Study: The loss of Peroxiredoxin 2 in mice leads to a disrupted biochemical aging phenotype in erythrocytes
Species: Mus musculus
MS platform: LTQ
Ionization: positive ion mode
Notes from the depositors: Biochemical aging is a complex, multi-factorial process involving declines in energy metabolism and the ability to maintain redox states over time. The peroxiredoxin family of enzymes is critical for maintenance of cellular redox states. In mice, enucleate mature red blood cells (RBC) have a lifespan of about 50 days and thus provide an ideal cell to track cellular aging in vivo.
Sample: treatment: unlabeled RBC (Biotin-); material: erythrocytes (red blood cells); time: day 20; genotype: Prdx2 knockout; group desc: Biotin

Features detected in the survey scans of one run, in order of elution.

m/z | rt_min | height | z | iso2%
597.7 | 5.48 | 1.7e4 | - | -
773.5 | 5.49 | 4.1e4 | - | -
736.3 | 5.49 | 3.7e4 | - | -
651.4 | 5.49 | 3.0e4 | - | -
736.8 | 5.49 | 2.8e4 | - | -
608.5 | 5.49 | 2.5e4 | - | -
220.1 | 5.49 | 2.2e4 | - | -
618.3 | 5.49 | 2.2e4 | - | -
192.2 | 5.49 | 1.7e4 | - | -
216.1 | 5.49 | 1.7e4 | - | -
705.5 | 5.49 | 1.5e4 | - | -
149.2 | 5.49 | 1.4e4 | - | -
505.3 | 5.49 | 7.6e4 | - | -
435.8 | 5.49 | 5.5e4 | 1 | -
321.2 | 5.49 | 4.9e4 | - | -
877.7 | 5.49 | 2.3e4 | - | -
193.2 | 5.49 | 1.3e4 | - | -
302.1 | 5.50 | 8.1e4 | - | -
500.2 | 5.50 | 7.9e4 | 1 | -
853.6 | 5.50 | 3.7e4 | - | -
656.4 | 5.50 | 2.4e4 | - | -
320.1 | 5.51 | 7.5e4 | - | -
303.2 | 5.51 | 6.0e4 | - | -
299.3 | 5.51 | 5.4e4 | - | -
604.5 | 5.51 | 3.8e4 | - | -
844.5 | 5.51 | 3.2e4 | - | -
374.4 | 5.51 | 2.0e4 | - | -
214.2 | 5.51 | 1.8e4 | - | -
247.2 | 5.51 | 1.8e4 | - | -
194.1 | 5.51 | 1.6e4 | - | -
249.2 | 5.51 | 1.4e4 | - | -
263.2 | 5.51 | 1.4e4 | - | -
404.1 | 5.51 | 7.1e4 | - | -
560.3 | 5.51 | 5.5e4 | - | -
516.3 | 5.51 | 5.3e4 | - | -
842.6 | 5.51 | 4.9e4 | 1 | -
653.3 | 5.51 | 1.9e4 | - | -
577.5 | 5.51 | 1.8e4 | - | -
250.2 | 5.51 | 1.6e4 | - | -
453.3 | 5.52 | 7.6e4 | - | -
825.6 | 5.52 | 7.4e4 | - | -
824.5 | 5.52 | 7.3e4 | - | -
827.6 | 5.52 | 7.3e4 | - | -
476.3 | 5.52 | 5.6e4 | - | -
409.6 | 5.52 | 4.5e4 | - | -
820.6 | 5.52 | 4.5e4 | - | -
841.6 | 5.52 | 3.9e4 | - | -
776.7 | 5.52 | 3.9e4 | - | -
554.2 | 5.52 | 3.2e4 | - | -
848.7 | 5.52 | 3.2e4 | - | -
751.4 | 5.52 | 2.9e4 | - | -
598.5 | 5.52 | 2.4e4 | - | -
514.3 | 5.52 | 2.2e4 | - | -
897.4 | 5.52 | 2.2e4 | - | -
253.3 | 5.52 | 2.1e4 | - | -
131.2 | 5.52 | 1.8e4 | - | -
636.5 | 5.53 | 3.1e4 | - | -
688.4 | 5.53 | 3.0e4 | - | -
312.4 | 5.53 | 2.8e4 | - | -
638.8 | 5.53 | 2.7e4 | - | -
452.2 | 5.53 | 2.6e4 | - | -
574.2 | 5.53 | 1.3e4 | - | -
166.1 | 5.53 | 5.8e4 | - | -
306.4 | 5.53 | 3.3e4 | - | -
640.1 | 5.53 | 3.1e4 | - | -
800.6 | 5.53 | 2.9e4 | - | -
850.6 | 5.53 | 2.7e4 | 1 | -
860.5 | 5.53 | 2.6e4 | - | -
761.7 | 5.53 | 2.5e4 | - | -
572.2 | 5.53 | 2.4e4 | - | -
218.1 | 5.53 | 2.3e4 | - | -
437.4 | 5.53 | 2.3e4 | - | -
909.5 | 5.53 | 2.0e4 | - | -
778.4 | 5.54 | 9.3e4 | 1 | -
337.1 | 5.54 | 9.1e4 | - | -
648.4 | 5.54 | 7.3e4 | 1 | -
858.5 | 5.54 | 5.3e4 | - | -
645.6 | 5.54 | 3.4e4 | - | -
572.5 | 5.54 | 3.3e4 | - | -
580.2 | 5.54 | 3.1e4 | - | -
891.4 | 5.54 | 3.1e4 | - | -
632.1 | 5.54 | 3.0e4 | - | -
787.7 | 5.54 | 2.1e4 | - | -
905.1 | 5.54 | 1.9e4 | - | -
296.4 | 5.54 | 1.7e4 | - | -
867.7 | 5.54 | 1.6e4 | - | -
790.4 | 5.55 | 9.2e4 | 1 | -
794.5 | 5.55 | 7.9e4 | 1 | -
854.4 | 5.55 | 6.8e4 | 1 | -
796.5 | 5.55 | 6.6e4 | 1 | -
766.5 | 5.55 | 5.3e4 | - | -
378.4 | 5.55 | 5.1e4 | - | -
823.5 | 5.55 | 5.1e4 | - | -
379.5 | 5.55 | 4.6e4 | - | -
822.5 | 5.55 | 4.6e4 | - | -
690.3 | 5.55 | 4.3e4 | - | -
810.0 | 5.55 | 4.3e4 | - | -
878.5 | 5.55 | 4.0e4 | 1 | -
586.2 | 5.55 | 3.9e4 | - | -
872.6 | 5.55 | 3.8e4 | - | -
784.5 | 5.55 | 3.8e4 | - | -
644.4 | 5.55 | 3.5e4 | - | -
662.3 | 5.55 | 3.3e4 | - | -
808.6 | 5.55 | 3.1e4 | - | -
373.3 | 5.55 | 2.9e4 | - | -
512.1 | 5.55 | 2.7e4 | - | -
462.3 | 5.55 | 2.7e4 | - | -
614.4 | 5.55 | 2.3e4 | - | -
890.0 | 5.55 | 2.2e4 | - | -
348.2 | 5.55 | 2.2e4 | - | -
620.4 | 5.55 | 2.0e4 | - | -
250.3 | 5.55 | 2.0e4 | - | -
468.1 | 5.55 | 6.6e4 | - | -
335.1 | 5.55 | 6.3e4 | - | -
473.4 | 5.55 | 5.1e4 | - | -
390.3 | 5.55 | 5.1e4 | - | -
820.2 | 5.55 | 4.7e4 | - | -
512.5 | 5.55 | 4.3e4 | - | -
327.4 | 5.55 | 4.2e4 | - | -
801.5 | 5.55 | 3.4e4 | - | -
904.5 | 5.55 | 2.8e4 | - | -
711.4 | 5.55 | 2.6e4 | 1 | -
727.7 | 5.55 | 2.6e4 | - | -
534.4 | 5.55 | 2.5e4 | - | -
191.2 | 5.55 | 1.9e4 | - | -
776.2 | 5.55 | 1.6e4 | - | -
289.3 | 5.55 | 1.6e4 | - | -
746.5 | 5.56 | 8.2e4 | 1 | -
341.3 | 5.56 | 8.1e4 | - | -
385.4 | 5.56 | 7.9e4 | - | -
410.5 | 5.56 | 7.0e4 | - | -
578.1 | 5.56 | 6.6e4 | - | -
668.0 | 5.56 | 4.6e4 | - | -
825.3 | 5.56 | 4.1e4 | - | -
398.5 | 5.56 | 3.4e4 | - | -
381.3 | 5.56 | 3.3e4 | - | -
487.4 | 5.56 | 2.9e4 | - | -
515.4 | 5.56 | 2.0e4 | - | -
282.3 | 5.56 | 2.0e4 | - | -
868.4 | 5.56 | 1.8e4 | - | -
642.2 | 5.56 | 1.8e4 | - | -
540.5 | 5.56 | 1.7e4 | - | -
608.6 | 5.56 | 1.7e4 | - | -
665.5 | 5.57 | 8.2e4 | 1 | 22
380.2 | 5.57 | 6.9e4 | - | -
328.2 | 5.57 | 6.9e4 | - | -
828.9 | 5.57 | 4.8e4 | - | -
506.1 | 5.57 | 4.6e4 | - | -
622.3 | 5.57 | 3.8e4 | - | -
866.4 | 5.57 | 3.0e4 | - | -
863.2 | 5.57 | 3.0e4 | - | -
393.2 | 5.57 | 2.9e4 | - | -
785.7 | 5.57 | 2.5e4 | 1 | -
437.2 | 5.57 | 2.4e4 | - | -
488.6 | 5.57 | 2.1e4 | - | -
579.4 | 5.57 | 2.0e4 | - | -
153.2 | 5.57 | 2.0e4 | - | -
849.8 | 5.57 | 1.9e4 | - | -
845.7 | 5.57 | 1.6e4 | - | -
886.4 | 5.57 | 1.5e4 | - | -
233.1 | 5.57 | 1.4e4 | - | -
456.2 | 5.57 | 5.3e4 | - | -
780.4 | 5.57 | 3.9e4 | - | -
558.3 | 5.57 | 3.6e4 | 1 | -
841.2 | 5.57 | 3.4e4 | - | -
668.4 | 5.57 | 2.9e4 | - | -
862.5 | 5.57 | 2.8e4 | - | -
508.3 | 5.57 | 2.6e4 | - | -
525.5 | 5.57 | 2.4e4 | - | -
745.6 | 5.57 | 2.4e4 | - | -
479.0 | 5.57 | 1.9e4 | - | -
374.3 | 5.57 | 1.9e4 | - | -
400.3 | 5.57 | 1.9e4 | - | -
803.1 | 5.57 | 1.6e4 | - | -
242.5 | 5.57 | 1.6e4 | - | -
220.2 | 5.57 | 1.5e4 | - | -
511.4 | 5.57 | 1.3e4 | - | -
483.4 | 5.58 | 6.5e4 | - | -
507.2 | 5.58 | 3.3e4 | - | -
351.3 | 5.58 | 3.2e4 | - | -
352.3 | 5.58 | 2.9e4 | - | -
678.9 | 5.58 | 2.2e4 | - | -
235.3 | 5.58 | 2.2e4 | - | -
275.3 | 5.58 | 2.1e4 | - | -
750.5 | 5.58 | 1.5e4 | - | -
488.2 | 5.58 | 1.2e4 | - | -
270.3 | 5.59 | 9.0e4 | - | -
752.2 | 5.59 | 4.0e4 | - | -
407.6 | 5.59 | 3.8e4 | - | -
791.7 | 5.59 | 2.6e4 | - | -
499.3 | 5.59 | 2.6e4 | - | -
635.5 | 5.59 | 1.8e4 | - | -
350.3 | 5.59 | 1.8e4 | - | -
739.1 | 5.59 | 1.7e4 | - | -
694.4 | 5.59 | 9.2e4 | - | -
696.9 | 5.59 | 3.8e4 | - | -
160.4 | 5.59 | 3.5e4 | - | -
778.0 | 5.59 | 2.6e4 | - | -
127.2 | 5.59 | 2.3e4 | - | -
494.5 | 5.59 | 2.0e4 | - | -
